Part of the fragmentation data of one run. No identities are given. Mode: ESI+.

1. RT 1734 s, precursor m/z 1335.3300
mz,intensity
583.4521,35
834.8458,49
841.8090,41
955.5101,76
992.4257,32
1021.2477,81
1028.1785,26
1120.1243,66
1165.0286,66
1191.3831,52
1221.2524,50
1257.3682,54
1275.2739,67
1276.9786,37
1281.1506,55
1284.3711,64
1289.8035,36
1294.1207,41
1299.4753,49
1300.1514,100
1317.0875,99
1317.8896,53

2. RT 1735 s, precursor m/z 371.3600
mz,intensity
135.0765,41
136.0480,41
148.0455,40
149.0985,41
161.1219,46
162.1177,63
163.1099,44
176.1035,40
190.1442,50
204.1741,56
216.1680,53
230.1977,45
234.2279,56
244.2163,100
245.2365,59
258.2868,61
259.2404,59
260.2653,75
261.2766,43
274.2765,56
288.3069,56
289.2729,60

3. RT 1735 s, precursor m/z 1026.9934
mz,intensity
369.3525,100
370.3706,10
642.6846,5
644.6151,5
656.6763,19
658.6047,49
670.6610,8
684.6642,4
695.8809,5
696.6734,10
697.7211,13
710.6522,6
723.6391,8
724.6722,8
737.0295,4
737.7122,42
738.6990,22
750.6981,11
764.8485,9
778.6603,3
806.9005,3
818.8715,6

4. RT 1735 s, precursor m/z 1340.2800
mz,intensity
427.4355,33
680.5242,77
681.6100,45
682.9249,92
683.9103,31
799.7300,69
1008.0753,34
1063.9445,39
1087.8644,38
1133.6238,29
1278.8956,46
1281.1799,29
1281.8806,35
1294.9686,34
1307.6570,34
1308.8928,82
1309.7839,41
1310.8904,29
1321.0007,82
1322.1715,100
1322.9376,50
1331.4872,51

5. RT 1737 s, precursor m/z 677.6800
mz,intensity
309.3798,18
310.2891,13
337.2756,11
352.1832,9
357.3943,9
369.3454,8
370.3377,100
371.3170,37
421.2449,9
430.2900,8
487.0506,8
491.2313,10
519.2347,10
523.2281,10
547.3354,9
617.5080,15
621.2987,8
625.5447,11
632.3688,8
659.5432,46
660.4891,22
661.3676,59

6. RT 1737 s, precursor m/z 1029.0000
mz,intensity
369.2810,64
370.2789,100
371.3563,26
656.6991,8
657.6556,18
658.6097,22
659.6078,34
660.5750,30
697.5725,14
698.5927,15
699.5887,12
712.6230,9
725.5959,8
737.6562,8
738.6063,26
739.6751,58
740.6895,17
751.5167,7
752.7356,9
819.8171,7
998.7188,26
1011.0994,9

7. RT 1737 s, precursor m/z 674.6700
mz,intensity
102.1267,6
107.9714,3
107.9767,3
107.9827,4
147.1167,5
161.1327,5
165.0986,3
170.8315,5
176.0898,4
194.7690,4
258.2505,4
305.2450,100
306.2484,64
369.3523,9
370.3540,22
408.4357,4
482.9244,4
527.4886,4
595.8400,4
621.1664,4

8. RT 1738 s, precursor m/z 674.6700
mz,intensity
305.1367,100
306.1725,63
369.3299,22
370.3641,5
524.0123,2
535.5056,2
632.5421,2
656.4985,8
657.3475,5

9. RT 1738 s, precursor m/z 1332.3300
mz,intensity
539.5352,10
686.6280,14
981.8564,51
1114.9890,24
1244.3088,7
1269.6998,100
1280.2257,69
1296.1888,12
1314.3896,38

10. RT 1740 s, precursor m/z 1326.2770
mz,intensity
568.3293,21
599.5134,23
1049.9393,21
1073.4235,22
1117.9475,26
1133.8702,28
1193.8289,23
1194.6919,38
1223.8693,36
1241.3762,22
1264.9639,21
1266.1927,46
1266.8427,27
1268.0955,66
1269.8855,39
1277.1128,47
1285.0829,20
1293.1890,40
1297.4231,25
1307.8468,100
1308.9493,68
1312.0465,47

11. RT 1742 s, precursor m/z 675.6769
mz,intensity
285.1835,7
306.3370,19
307.3163,11
320.9951,7
369.4038,74
370.4543,100
371.6607,11
386.2046,16
395.2078,8
420.4209,8
428.2890,16
489.1035,11
531.3201,6
538.7806,15
545.4347,9
589.3635,27
615.5051,10
621.5306,9
630.2126,12
649.6224,7
658.6328,63
659.5025,12

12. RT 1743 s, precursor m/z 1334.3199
mz,intensity
573.4156,20
924.1730,36
929.7852,20
1083.7104,17
1158.8267,22
1216.5398,23
1220.1224,12
1229.8680,32
1254.0309,33
1257.5667,42
1259.8835,52
1274.2314,71
1275.5179,38
1280.7561,53
1281.7515,23
1286.1191,44
1287.9441,33
1297.9620,23
1299.2435,13
1301.7415,17
1305.4634,19
1316.2313,100

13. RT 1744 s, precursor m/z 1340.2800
mz,intensity
513.3829,14
682.4728,14
704.9442,42
828.5839,16
939.7768,20
945.2794,19
1027.8206,16
1066.2886,18
1087.7618,36
1096.0785,13
1160.5801,17
1170.4719,14
1207.9309,51
1218.8888,16
1254.7592,19
1277.8153,13
1280.3959,15
1290.7163,40
1305.8866,19
1309.9299,100
1321.9620,94
1323.0614,69

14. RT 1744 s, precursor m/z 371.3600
mz,intensity
135.0080,42
136.0091,52
147.0294,39
148.0035,35
161.0518,35
162.1501,57
163.0520,39
190.0930,52
204.1181,51
216.1649,42
234.1501,67
235.1573,32
244.1532,100
245.2143,60
258.2111,44
259.1691,52
260.2660,64
261.2190,57
274.2030,35
275.1978,37
288.2058,48
289.2447,57

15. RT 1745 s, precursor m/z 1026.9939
mz,intensity
243.2792,5
369.2897,100
370.3342,10
638.6060,5
656.6353,17
658.0495,6
658.7361,41
670.7586,8
696.7525,14
697.6471,14
698.6891,6
710.5580,8
723.6977,6
724.7343,8
737.6489,39
738.7567,23
750.3820,13
764.7262,7
818.7313,6
966.6139,8
1009.0178,17
1009.7576,6

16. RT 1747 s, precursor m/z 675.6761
mz,intensity
305.2099,11
306.2292,27
307.2739,12
369.2056,42
427.1314,10
441.2285,8
517.3228,9
531.3533,7
540.0126,9
545.1421,18
557.7021,8
587.3903,21
590.7779,9
601.3901,12
615.4677,15
616.4999,11
617.2936,9
629.6269,7
631.3259,8
639.6210,8
657.5406,100
658.5275,14

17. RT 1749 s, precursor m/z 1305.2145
mz,intensity
771.6370,7
1053.9811,7
1077.6815,9
1134.0892,8
1173.2310,8
1174.1401,8
1174.9894,6
1176.1161,9
1191.9352,13
1201.6337,7
1205.9351,21
1218.0006,22
1231.9590,12
1244.2468,21
1245.1818,7
1246.1689,73
1247.3105,7
1248.2775,15
1263.6626,10
1270.0135,8
1288.0093,100
1289.0367,33

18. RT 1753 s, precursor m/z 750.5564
mz,intensity
216.1904,7
367.1105,7
418.3378,7
532.2629,7
576.0986,9
594.0256,8
614.2084,10
615.2001,10
618.4186,7
663.3220,19
665.1552,22
689.7435,14
690.6442,9
691.8134,21
692.5001,10
697.3394,11
715.4212,16
719.3039,12
731.7699,17
732.6187,56
733.6882,22
750.5588,100

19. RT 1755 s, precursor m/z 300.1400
mz,intensity
113.9182,18
116.0106,12
123.0138,31
127.0250,18
128.1572,29
150.9159,19
173.8224,19
178.9276,11
183.0704,17
187.2277,19
199.0465,19
211.1259,12
237.1606,19
239.1295,63
240.1833,100
241.1103,61
245.0941,24
265.2385,27
272.8433,36
282.2158,74
283.1579,81
283.9680,18

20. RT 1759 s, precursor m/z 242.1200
mz,intensity
81.0446,3
98.0706,34
103.1255,2
116.0983,2
138.1526,14
142.1722,14
151.0397,6
164.1940,4
168.2089,6
169.1637,32
181.9606,72
183.0643,24
184.0824,8
197.2187,3
199.9986,21
206.1996,12
207.1216,6
211.1682,4
224.0267,100
225.2274,58
227.0909,4
232.2730,4

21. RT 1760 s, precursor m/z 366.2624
mz,intensity
123.0601,12
177.1118,7
179.0817,9
235.1497,7
236.1070,11
263.0663,9
265.0277,12
279.1371,23
281.9785,9
294.1478,7
305.1800,8
306.1284,38
307.1211,25
308.0690,15
309.0594,8
320.2210,9
324.2480,9
330.2978,10
331.2305,11
348.1349,100
349.2059,67
356.8900,7

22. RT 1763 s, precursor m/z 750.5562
mz,intensity
502.2722,10
560.2993,9
614.1737,20
630.1938,8
646.5717,10
662.5925,7
663.5093,14
665.2278,13
676.4774,7
690.4432,21
691.6302,11
692.4680,14
714.3424,8
715.4760,13
718.4598,9
720.6298,8
731.6417,8
732.4471,48
733.4664,19
736.1919,9
741.7217,11
750.5500,100

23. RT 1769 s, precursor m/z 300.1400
mz,intensity
83.8768,17
123.0842,5
125.0976,9
139.0128,10
161.1001,5
167.1171,3
168.1372,7
172.0166,10
173.0205,12
185.9369,4
187.1277,16
192.0905,11
195.1197,3
222.0421,12
240.0452,4
241.0575,21
242.1956,7
245.1512,2
253.1389,3
256.1135,9
258.1115,2
283.2119,100

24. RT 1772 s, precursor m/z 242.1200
mz,intensity
88.1084,4
98.0596,11
110.9812,6
113.9827,4
123.1629,4
142.1385,7
147.9789,13
152.0193,7
167.9776,8
169.0770,25
169.9972,6
182.0968,100
182.9270,8
184.1291,15
185.0414,8
195.8939,19
200.0809,22
205.8787,12
214.1664,9
224.1836,78
225.0681,36
232.8759,11

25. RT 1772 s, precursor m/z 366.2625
mz,intensity
107.8999,29
109.1011,56
110.0169,27
117.9071,30
125.0930,34
251.8668,28
312.0686,31
320.2949,47
330.2059,48
340.1233,28
348.2176,100

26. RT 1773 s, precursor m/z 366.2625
mz,intensity
121.1090,5
164.1142,7
192.0221,7
234.2634,6
236.1219,9
253.1703,10
267.1520,5
278.1670,11
279.2419,25
280.1446,5
281.1843,5
291.1754,7
306.1613,31
307.2138,10
308.0858,14
309.1380,16
320.2560,15
322.3365,9
330.2731,19
331.2305,11
348.1747,100
349.2513,60

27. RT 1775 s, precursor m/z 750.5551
mz,intensity
532.0035,14
550.2339,9
613.7785,10
615.2713,15
620.2440,18
662.4805,15
663.5052,12
664.9971,32
665.6836,10
669.5698,9
675.6415,11
676.4474,10
687.4120,13
689.9363,9
690.8877,19
692.4120,38
714.6766,16
715.5858,12
731.5482,13
732.4909,67
733.5388,41
750.5625,100

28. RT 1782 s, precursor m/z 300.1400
mz,intensity
114.1186,15
131.0136,19
144.0206,13
154.1179,21
167.9350,15
168.9463,14
185.1413,14
195.0323,24
197.7970,26
213.2103,22
215.1290,22
222.0297,12
229.2304,14
239.9300,47
240.9961,72
242.2342,49
245.0120,45
247.1888,24
252.8786,27
254.3087,18
263.9762,13
283.1352,100

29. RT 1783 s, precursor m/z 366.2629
mz,intensity
91.8759,38
97.1010,45
118.0735,32
119.9303,37
136.0728,40
164.1072,49
191.1730,37
199.0909,41
242.2706,38
289.3359,36
330.2037,55
347.0714,39
348.2161,100
348.3253,58
359.1224,37

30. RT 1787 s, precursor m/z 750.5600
mz,intensity
416.2906,5
445.3039,6
588.5545,9
602.4128,5
614.2888,13
615.2830,12
636.8137,7
663.4180,12
665.2568,16
666.0883,7
668.5651,6
676.3380,5
690.5778,19
691.3967,8
692.4410,26
714.5570,9
715.4872,13
731.9321,21
732.6933,29
733.6409,8
741.9372,5
750.5563,100

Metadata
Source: Homo sapiens
Instrument: LTQ Velos ETD
Method: LC-MS/MS lipidomics, positive mode
Clinical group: undiagnosed disease patient or relative
Material: cerebrospinal fluid
Title: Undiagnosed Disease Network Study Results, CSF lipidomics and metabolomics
